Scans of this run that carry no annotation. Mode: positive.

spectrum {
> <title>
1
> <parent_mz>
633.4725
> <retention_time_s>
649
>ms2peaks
1. 116.056/85
2. 131.089/145
3. 156.987/83
4. 158.966/179
5. 186.082/92
6. 201.170/80
7. 206.169/83
8. 215.197/97
9. 226.951/480
10. 296.865/94
11. 313.271/161
12. 362.927/225
13. 367.142/83
14. 389.370/80
15. 393.335/94
16. 430.915/260
17. 431.916/145
18. 476.328/92
19. 484.433/90
20. 487.455/99
21. 489.479/103
22. 496.838/101
23. 498.898/124
24. 500.380/90
25. 557.062/87
26. 563.369/103
27. 567.306/97
28. 598.903/97
29. 600.887/92
30. 612.520/85
31. 614.466/85
32. 614.517/110
33. 630.504/122
34. 631.422/172
35. 631.471/115
36. 633.472/1000
}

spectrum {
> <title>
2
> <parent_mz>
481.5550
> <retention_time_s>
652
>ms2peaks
1. 67.003/56
2. 96.077/109
3. 96.098/74
4. 124.074/53
5. 142.086/42
6. 142.118/52
7. 157.094/46
8. 170.114/132
9. 171.121/48
10. 198.113/1000
11. 198.147/45
12. 199.113/105
13. 200.107/55
14. 203.089/48
15. 229.128/46
16. 229.276/57
17. 256.302/42
18. 277.173/52
19. 381.311/57
20. 406.373/37
21. 412.375/45
22. 413.192/42
23. 441.298/42
24. 442.290/51
25. 444.213/62
26. 445.359/52
27. 450.735/53
28. 460.856/48
29. 462.391/52
30. 463.397/46
31. 468.316/33
32. 479.856/61
33. 480.022/53
34. 481.552/298
}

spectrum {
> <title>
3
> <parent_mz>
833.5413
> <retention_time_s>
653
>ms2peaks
1. 201.038/54
2. 219.127/52
3. 226.953/177
4. 252.186/53
5. 301.091/72
6. 313.273/62
7. 355.058/61
8. 369.143/65
9. 430.911/93
10. 495.065/52
11. 497.309/209
12. 498.321/67
13. 498.901/96
14. 503.233/58
15. 555.320/52
16. 561.306/58
17. 565.459/68
18. 566.887/81
19. 569.326/103
20. 570.334/68
21. 577.297/79
22. 624.369/121
23. 625.352/60
24. 634.875/151
25. 663.408/73
26. 665.385/788
27. 666.390/186
28. 667.382/70
29. 704.433/60
30. 705.413/123
31. 745.459/79
32. 749.483/59
33. 789.511/80
34. 815.540/57
35. 831.515/55
36. 833.537/1000
}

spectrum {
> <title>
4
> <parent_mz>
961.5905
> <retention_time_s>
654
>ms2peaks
1. 174.068/31
2. 189.089/30
3. 201.077/30
4. 226.952/37
5. 227.958/29
6. 292.935/26
7. 308.251/26
8. 369.112/26
9. 382.309/29
10. 405.126/25
11. 410.200/37
12. 458.331/27
13. 459.341/26
14. 475.338/28
15. 489.774/35
16. 494.564/36
17. 523.613/26
18. 524.614/25
19. 534.424/28
20. 557.771/30
21. 599.492/28
22. 633.468/29
23. 659.360/155
24. 660.364/45
25. 661.373/28
26. 679.395/26
27. 705.348/78
28. 707.364/37
29. 718.657/26
30. 799.519/41
31. 800.540/42
32. 829.776/26
33. 878.273/29
34. 958.661/26
35. 959.730/27
36. 961.586/1000
}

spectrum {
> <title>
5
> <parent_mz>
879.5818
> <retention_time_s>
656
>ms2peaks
1. 294.196/83
2. 303.180/85
3. 312.096/81
4. 347.252/106
5. 348.251/75
6. 383.166/83
7. 387.241/118
8. 438.485/77
9. 441.203/77
10. 497.304/157
11. 498.307/134
12. 523.609/87
13. 543.396/83
14. 580.417/91
15. 587.362/77
16. 605.335/106
17. 667.454/87
18. 681.659/104
19. 683.448/75
20. 694.512/77
21. 697.444/309
22. 701.511/75
23. 716.311/81
24. 737.377/106
25. 745.397/77
26. 802.975/93
27. 812.538/81
28. 813.560/77
29. 815.500/79
30. 861.567/152
31. 861.635/102
32. 864.583/100
33. 877.511/83
34. 877.557/83
35. 878.049/91
36. 879.582/1000
}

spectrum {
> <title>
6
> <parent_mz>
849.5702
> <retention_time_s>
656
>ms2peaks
1. 152.053/43
2. 184.079/42
3. 231.130/41
4. 237.206/39
5. 261.152/43
6. 290.144/39
7. 339.295/44
8. 361.156/43
9. 375.246/66
10. 375.409/39
11. 388.184/41
12. 433.353/40
13. 436.275/48
14. 455.302/40
15. 493.339/44
16. 497.311/127
17. 498.306/41
18. 499.298/41
19. 502.269/45
20. 514.822/55
21. 539.238/44
22. 558.396/54
23. 593.336/101
24. 594.333/75
25. 669.378/39
26. 710.517/43
27. 828.452/43
28. 845.292/41
29. 845.498/41
30. 845.570/48
31. 845.628/41
32. 846.472/42
33. 846.507/51
34. 846.562/56
35. 847.499/53
36. 849.570/1000
}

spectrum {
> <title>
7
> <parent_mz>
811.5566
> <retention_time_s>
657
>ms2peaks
1. 146.122/78
2. 167.161/78
3. 184.085/112
4. 185.039/137
5. 249.161/106
6. 315.109/128
7. 337.234/85
8. 341.064/81
9. 373.120/91
10. 401.135/75
11. 413.212/93
12. 429.179/148
13. 457.199/81
14. 467.404/75
15. 485.240/85
16. 489.380/91
17. 490.392/93
18. 497.311/130
19. 498.306/109
20. 536.406/73
21. 537.296/76
22. 538.305/73
23. 569.331/346
24. 570.331/89
25. 583.353/93
26. 611.379/98
27. 612.380/91
28. 625.393/169
29. 626.391/115
30. 647.529/83
31. 648.528/94
32. 667.427/89
33. 716.695/75
34. 738.491/109
35. 794.572/98
36. 811.551/1000
}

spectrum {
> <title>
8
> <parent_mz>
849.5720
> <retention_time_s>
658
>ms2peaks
1. 124.120/54
2. 148.106/59
3. 155.013/50
4. 235.209/49
5. 239.237/50
6. 243.078/51
7. 263.176/47
8. 270.019/51
9. 305.176/94
10. 335.259/55
11. 375.249/130
12. 376.254/72
13. 376.280/73
14. 421.164/59
15. 433.358/54
16. 488.220/51
17. 494.562/85
18. 497.300/70
19. 497.432/53
20. 498.313/50
21. 511.285/62
22. 523.588/50
23. 542.311/59
24. 583.918/47
25. 585.482/53
26. 593.330/165
27. 593.373/54
28. 594.341/132
29. 656.378/55
30. 712.577/50
31. 715.422/47
32. 716.498/53
33. 845.561/59
34. 847.480/51
35. 847.619/65
36. 849.571/1000
}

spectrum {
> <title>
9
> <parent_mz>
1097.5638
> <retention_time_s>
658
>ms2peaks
1. 161.093/29
2. 225.232/41
3. 332.191/29
4. 347.111/32
5. 350.021/29
6. 358.174/28
7. 387.099/34
8. 405.137/39
9. 409.177/30
10. 422.894/40
11. 449.236/30
12. 451.006/28
13. 461.121/29
14. 466.531/29
15. 547.319/33
16. 585.564/29
17. 612.485/31
18. 659.337/61
19. 659.651/28
20. 660.374/28
21. 677.523/37
22. 699.514/33
23. 745.381/33
24. 783.440/33
25. 799.533/30
26. 800.540/31
27. 801.425/29
28. 829.712/28
29. 847.496/27
30. 942.891/31
31. 961.587/1000
32. 962.589/545
33. 963.599/118
34. 964.590/69
35. 965.597/58
36. 1069.713/29
}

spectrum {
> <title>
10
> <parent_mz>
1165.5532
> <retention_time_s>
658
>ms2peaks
1. 211.195/93
2. 421.123/76
3. 430.919/58
4. 461.147/93
5. 501.123/54
6. 528.821/76
7. 577.295/78
8. 643.117/89
9. 745.336/69
10. 746.346/76
11. 747.322/78
12. 749.467/78
13. 789.323/76
14. 800.518/80
15. 883.654/78
16. 961.582/1000
17. 961.862/100
18. 962.587/600
19. 963.601/162
20. 983.563/108
21. 1005.501/106
22. 1073.500/52
23. 1073.587/69
24. 1113.632/87
25. 1119.542/283
26. 1120.557/87
27. 1121.544/115
28. 1163.725/63
29. 1163.877/100
}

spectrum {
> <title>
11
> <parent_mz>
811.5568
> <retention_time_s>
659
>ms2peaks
1. 146.119/29
2. 191.147/32
3. 267.979/29
4. 269.172/29
5. 315.105/30
6. 373.104/29
7. 385.189/36
8. 390.272/33
9. 394.352/30
10. 413.215/45
11. 423.302/35
12. 489.386/48
13. 497.309/114
14. 512.151/31
15. 513.296/47
16. 535.265/37
17. 569.328/146
18. 570.327/35
19. 583.304/32
20. 597.383/30
21. 605.911/38
22. 611.165/31
23. 611.383/48
24. 619.444/35
25. 625.380/38
26. 637.440/31
27. 639.405/49
28. 639.502/39
29. 647.525/37
30. 648.522/40
31. 667.451/38
32. 709.444/33
33. 807.536/40
34. 808.612/42
35. 809.520/106
36. 811.553/1000
}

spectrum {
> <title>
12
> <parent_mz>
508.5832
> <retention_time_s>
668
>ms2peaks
1. 154.097/26
2. 158.960/22
3. 174.210/18
4. 182.091/22
5. 214.225/22
6. 256.301/24
7. 257.299/16
8. 258.281/20
9. 260.937/18
10. 264.981/20
11. 265.755/27
12. 266.285/19
13. 268.309/21
14. 270.318/13
15. 271.241/21
16. 282.323/30
17. 283.317/17
18. 284.857/18
19. 286.967/20
20. 304.979/21
21. 306.907/20
22. 347.175/26
23. 374.874/18
24. 415.790/27
25. 437.228/18
26. 464.483/22
27. 469.325/50
28. 487.820/18
29. 492.553/22
30. 505.390/15
31. 506.518/13
32. 506.561/21
33. 508.582/1000
}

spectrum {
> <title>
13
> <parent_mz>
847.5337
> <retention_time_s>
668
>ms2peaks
1. 110.042/53
2. 115.037/52
3. 127.037/53
4. 159.121/49
5. 163.115/65
6. 182.199/57
7. 191.142/50
8. 200.950/48
9. 203.049/65
10. 226.953/116
11. 375.252/48
12. 402.741/52
13. 414.116/61
14. 432.368/49
15. 442.864/48
16. 466.260/50
17. 500.781/66
18. 525.339/50
19. 534.332/50
20. 536.013/65
21. 543.292/330
22. 543.411/48
23. 545.308/349
24. 546.310/81
25. 546.398/48
26. 589.056/53
27. 593.296/49
28. 593.344/60
29. 597.248/52
30. 649.442/72
31. 675.981/65
32. 678.607/49
33. 709.526/49
34. 826.523/60
35. 845.588/74
36. 847.536/1000
}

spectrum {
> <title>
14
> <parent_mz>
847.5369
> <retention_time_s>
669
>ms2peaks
1. 110.073/33
2. 111.080/32
3. 142.122/37
4. 145.051/70
5. 157.106/34
6. 165.091/33
7. 226.953/60
8. 243.088/49
9. 257.181/37
10. 315.222/32
11. 342.864/34
12. 475.250/31
13. 543.293/190
14. 544.300/124
15. 545.310/246
16. 546.313/70
17. 547.310/41
18. 563.047/33
19. 584.052/50
20. 584.846/37
21. 616.323/35
22. 619.450/33
23. 635.458/37
24. 643.854/31
25. 648.595/37
26. 653.490/32
27. 671.429/32
28. 681.440/32
29. 682.490/42
30. 688.577/34
31. 709.599/32
32. 758.556/35
33. 758.660/31
34. 788.836/39
35. 844.627/33
36. 847.534/1000
}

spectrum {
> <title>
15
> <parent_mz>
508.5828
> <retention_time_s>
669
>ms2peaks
1. 95.086/19
2. 115.039/24
3. 135.005/19
4. 203.030/18
5. 213.143/26
6. 217.007/21
7. 226.951/14
8. 254.280/17
9. 256.300/35
10. 258.278/15
11. 269.298/21
12. 270.324/18
13. 271.329/47
14. 282.322/20
15. 290.942/25
16. 295.772/23
17. 298.352/24
18. 299.167/20
19. 428.758/21
20. 439.150/18
21. 444.348/19
22. 464.529/23
23. 469.326/69
24. 469.809/24
25. 470.336/50
26. 489.459/29
27. 490.524/25
28. 492.550/37
29. 502.001/30
30. 505.406/29
31. 505.485/23
32. 506.322/23
33. 506.376/20
34. 506.415/22
35. 506.568/32
36. 508.583/1000
}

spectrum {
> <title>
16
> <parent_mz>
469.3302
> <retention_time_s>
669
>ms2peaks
1. 100.999/36
2. 116.051/69
3. 141.089/40
4. 172.113/94
5. 186.088/39
6. 203.032/150
7. 204.033/65
8. 221.031/47
9. 240.269/39
10. 284.823/39
11. 291.159/36
12. 298.761/42
13. 384.339/36
14. 394.424/35
15. 403.092/34
16. 404.800/33
17. 408.774/44
18. 430.378/34
19. 441.132/36
20. 466.320/49
21. 466.533/395
22. 467.042/38
23. 467.542/269
24. 469.328/1000
}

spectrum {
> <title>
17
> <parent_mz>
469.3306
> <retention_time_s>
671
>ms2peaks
1. 172.111/63
2. 203.030/395
3. 204.040/65
4. 226.943/59
5. 263.718/68
6. 271.155/57
7. 288.739/56
8. 313.796/54
9. 326.272/76
10. 330.850/63
11. 360.838/70
12. 398.398/60
13. 401.296/71
14. 404.171/88
15. 441.340/60
16. 449.286/63
17. 453.786/63
18. 465.546/57
19. 466.328/63
20. 466.536/576
21. 467.226/57
22. 467.319/101
23. 467.395/85
24. 467.538/435
25. 467.782/57
26. 469.326/1000
}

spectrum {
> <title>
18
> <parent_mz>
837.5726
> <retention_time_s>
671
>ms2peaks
1. 226.951/472
2. 235.163/118
3. 362.926/108
4. 371.166/101
5. 413.210/253
6. 430.911/109
7. 471.223/95
8. 485.220/108
9. 489.386/108
10. 490.390/111
11. 497.309/151
12. 498.303/92
13. 513.286/106
14. 563.316/116
15. 566.895/115
16. 569.325/293
17. 569.420/95
18. 570.328/156
19. 581.329/118
20. 611.367/90
21. 625.377/116
22. 626.404/128
23. 634.870/99
24. 639.406/122
25. 668.440/144
26. 697.447/118
27. 700.429/95
28. 702.474/108
29. 749.475/295
30. 750.477/139
31. 772.675/89
32. 817.551/97
33. 819.555/134
34. 820.576/115
35. 835.561/203
36. 837.568/1000
}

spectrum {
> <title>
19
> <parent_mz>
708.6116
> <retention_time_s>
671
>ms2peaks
1. 145.099/59
2. 158.963/128
3. 205.087/71
4. 226.956/76
5. 263.122/77
6. 278.174/61
7. 282.138/66
8. 310.116/76
9. 439.194/71
10. 441.294/72
11. 446.893/59
12. 494.569/98
13. 495.269/61
14. 496.260/67
15. 551.307/71
16. 559.430/74
17. 568.448/62
18. 576.362/61
19. 592.567/61
20. 628.907/59
21. 638.577/62
22. 648.625/66
23. 649.553/64
24. 666.446/61
25. 704.875/72
26. 705.397/57
27. 705.456/88
28. 706.468/175
29. 706.529/62
30. 706.579/62
31. 708.610/1000
}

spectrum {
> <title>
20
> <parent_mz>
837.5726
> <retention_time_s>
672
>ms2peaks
1. 203.049/62
2. 226.950/404
3. 243.097/60
4. 301.088/89
5. 319.225/65
6. 362.930/87
7. 363.258/55
8. 373.121/107
9. 413.216/89
10. 430.914/61
11. 436.176/55
12. 439.524/58
13. 457.206/70
14. 464.242/61
15. 472.224/61
16. 493.237/95
17. 497.310/217
18. 498.313/108
19. 533.339/67
20. 563.314/95
21. 569.328/118
22. 570.332/85
23. 625.379/55
24. 634.878/74
25. 653.420/81
26. 668.425/58
27. 702.863/82
28. 708.487/73
29. 737.486/63
30. 749.479/401
31. 749.773/73
32. 750.492/251
33. 751.487/128
34. 819.563/89
35. 822.567/83
36. 837.572/1000
}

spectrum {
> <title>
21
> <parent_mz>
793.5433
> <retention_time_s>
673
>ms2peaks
1. 128.076/83
2. 145.051/90
3. 148.128/94
4. 158.966/103
5. 169.055/78
6. 181.954/83
7. 185.076/99
8. 193.087/87
9. 226.953/128
10. 305.249/90
11. 313.266/87
12. 319.235/123
13. 341.105/90
14. 345.023/81
15. 349.132/85
16. 379.299/101
17. 388.861/112
18. 419.177/114
19. 497.309/130
20. 498.301/85
21. 521.600/92
22. 537.306/90
23. 572.380/81
24. 581.501/85
25. 642.416/121
26. 661.365/96
27. 709.610/81
28. 721.638/87
29. 727.568/92
30. 728.632/87
31. 750.596/85
32. 750.972/108
33. 790.604/90
34. 790.654/90
35. 791.565/137
36. 793.542/1000
}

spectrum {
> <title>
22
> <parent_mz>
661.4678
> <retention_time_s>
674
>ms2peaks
1. 97.099/14
2. 129.105/13
3. 184.895/25
4. 186.120/13
5. 218.929/16
6. 226.952/20
7. 229.107/14
8. 252.879/20
9. 264.838/14
10. 315.311/16
11. 322.151/12
12. 332.267/13
13. 349.198/70
14. 351.212/12
15. 362.924/23
16. 368.317/12
17. 385.209/13
18. 388.853/19
19. 406.219/19
20. 407.267/12
21. 430.916/12
22. 465.216/12
23. 468.265/14
24. 482.760/12
25. 498.886/23
26. 591.323/15
27. 592.814/15
28. 598.610/14
29. 599.238/13
30. 603.015/14
31. 656.225/14
32. 658.463/33
33. 659.400/12
34. 659.577/20
35. 659.626/17
36. 661.465/1000
}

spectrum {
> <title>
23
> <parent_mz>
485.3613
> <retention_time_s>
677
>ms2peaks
1. 151.078/64
2. 158.962/58
3. 226.951/145
4. 282.830/53
5. 284.963/52
6. 314.664/71
7. 352.897/52
8. 370.064/65
9. 376.037/55
10. 419.241/52
11. 426.317/62
12. 441.298/41
13. 444.326/68
14. 447.060/52
15. 447.347/64
16. 449.087/64
17. 464.430/55
18. 465.777/87
19. 466.465/53
20. 482.291/70
21. 482.430/49
22. 482.526/217
23. 482.779/65
24. 483.257/62
25. 483.314/112
26. 483.379/213
27. 483.533/74
28. 485.358/1000
}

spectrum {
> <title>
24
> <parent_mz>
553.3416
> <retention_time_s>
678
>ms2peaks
1. 108.040/56
2. 149.086/58
3. 161.105/62
4. 209.022/56
5. 213.803/66
6. 219.067/62
7. 255.292/59
8. 266.284/55
9. 268.301/65
10. 283.061/63
11. 298.316/59
12. 385.157/68
13. 397.155/51
14. 441.213/203
15. 442.213/103
16. 460.227/62
17. 474.425/65
18. 477.282/59
19. 478.313/52
20. 492.546/100
21. 497.278/1000
22. 498.282/568
23. 499.280/149
24. 501.006/66
25. 509.547/52
26. 515.358/62
27. 516.348/52
28. 517.294/59
29. 550.483/51
30. 550.630/212
31. 551.352/87
32. 551.427/51
33. 551.515/70
34. 551.586/77
35. 551.631/134
36. 553.348/56
}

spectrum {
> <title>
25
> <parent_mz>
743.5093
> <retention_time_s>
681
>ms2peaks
1. 116.070/56
2. 133.104/38
3. 153.054/48
4. 180.136/40
5. 190.001/39
6. 220.200/44
7. 235.090/52
8. 323.223/38
9. 362.922/39
10. 374.881/42
11. 376.166/35
12. 380.315/207
13. 381.317/131
14. 383.801/46
15. 387.247/40
16. 439.391/62
17. 440.387/44
18. 469.346/44
19. 494.593/48
20. 522.587/37
21. 541.299/45
22. 607.433/36
23. 617.277/39
24. 631.481/39
25. 635.247/37
26. 636.336/37
27. 645.380/55
28. 675.437/46
29. 675.551/35
30. 676.467/39
31. 727.557/46
32. 740.611/47
33. 740.818/39
34. 741.533/60
35. 741.614/330
36. 743.506/1000
}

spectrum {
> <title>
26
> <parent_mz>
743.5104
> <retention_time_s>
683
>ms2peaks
1. 116.071/104
2. 175.144/82
3. 200.947/91
4. 224.200/116
5. 226.949/82
6. 235.148/91
7. 321.155/100
8. 345.230/82
9. 364.325/91
10. 377.193/109
11. 380.316/683
12. 381.320/410
13. 389.256/82
14. 439.386/179
15. 440.380/100
16. 453.520/98
17. 469.340/129
18. 487.275/82
19. 487.939/86
20. 519.308/100
21. 522.601/93
22. 569.441/102
23. 598.581/118
24. 603.475/84
25. 606.540/109
26. 607.429/166
27. 638.457/95
28. 663.901/86
29. 666.062/93
30. 676.488/84
31. 677.275/145
32. 729.502/95
33. 741.496/177
34. 741.612/1000
35. 741.722/109
36. 743.509/934
}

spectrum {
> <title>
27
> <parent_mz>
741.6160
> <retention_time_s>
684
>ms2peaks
1. 107.087/91
2. 121.105/76
3. 129.123/70
4. 162.021/78
5. 165.129/74
6. 175.948/74
7. 178.127/70
8. 184.889/88
9. 202.159/80
10. 226.951/137
11. 271.126/72
12. 277.978/86
13. 283.263/82
14. 292.165/70
15. 300.904/124
16. 319.224/82
17. 339.236/76
18. 348.083/76
19. 378.307/72
20. 380.317/425
21. 381.316/274
22. 389.071/88
23. 405.854/80
24. 425.336/74
25. 439.372/114
26. 494.568/80
27. 506.954/80
28. 530.694/80
29. 537.104/74
30. 541.292/82
31. 552.326/76
32. 656.485/90
33. 669.599/76
34. 677.601/72
35. 739.496/112
36. 741.614/1000
}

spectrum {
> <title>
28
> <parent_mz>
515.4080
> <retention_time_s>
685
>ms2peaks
1. 111.040/31
2. 143.001/31
3. 160.132/34
4. 192.084/29
5. 193.119/529
6. 194.122/58
7. 215.094/34
8. 222.142/34
9. 226.954/217
10. 237.110/677
11. 238.111/92
12. 242.930/45
13. 243.938/30
14. 255.277/30
15. 277.142/45
16. 303.083/30
17. 310.912/32
18. 311.927/36
19. 341.671/29
20. 345.807/30
21. 362.925/70
22. 379.924/30
23. 385.381/30
24. 450.325/31
25. 453.771/37
26. 457.274/29
27. 471.418/65
28. 472.445/35
29. 478.884/28
30. 482.301/33
31. 483.797/32
32. 512.457/82
33. 512.523/32
34. 512.568/67
35. 513.408/66
36. 515.406/1000
}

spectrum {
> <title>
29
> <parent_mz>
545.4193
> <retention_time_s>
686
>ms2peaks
1. 133.088/75
2. 137.134/61
3. 162.135/58
4. 163.145/50
5. 175.956/56
6. 178.125/64
7. 213.125/56
8. 243.165/105
9. 277.133/56
10. 350.814/67
11. 370.830/67
12. 409.124/81
13. 434.874/48
14. 445.279/66
15. 448.393/66
16. 487.415/58
17. 493.421/66
18. 529.466/78
19. 530.458/48
20. 542.343/56
21. 543.388/89
22. 543.481/64
23. 545.416/1000
}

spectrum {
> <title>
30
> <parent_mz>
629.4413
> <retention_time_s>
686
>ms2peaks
1. 187.982/63
2. 231.133/63
3. 289.142/84
4. 317.168/61
5. 326.969/79
6. 348.262/79
7. 374.211/79
8. 387.306/83
9. 404.184/63
10. 430.916/90
11. 469.320/63
12. 471.418/63
13. 475.328/70
14. 487.367/95
15. 571.438/57
16. 612.554/72
17. 625.647/61
18. 626.437/92
19. 626.553/52
20. 626.647/61
21. 627.463/133
22. 627.530/118
23. 629.439/1000
}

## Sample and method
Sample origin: Cyanobacteria
Instrument: maXis
Preparation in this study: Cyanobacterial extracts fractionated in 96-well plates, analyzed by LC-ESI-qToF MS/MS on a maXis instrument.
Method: LC-ESI-qToF MS/MS, maXis
Project: Cyanobacteria
Repository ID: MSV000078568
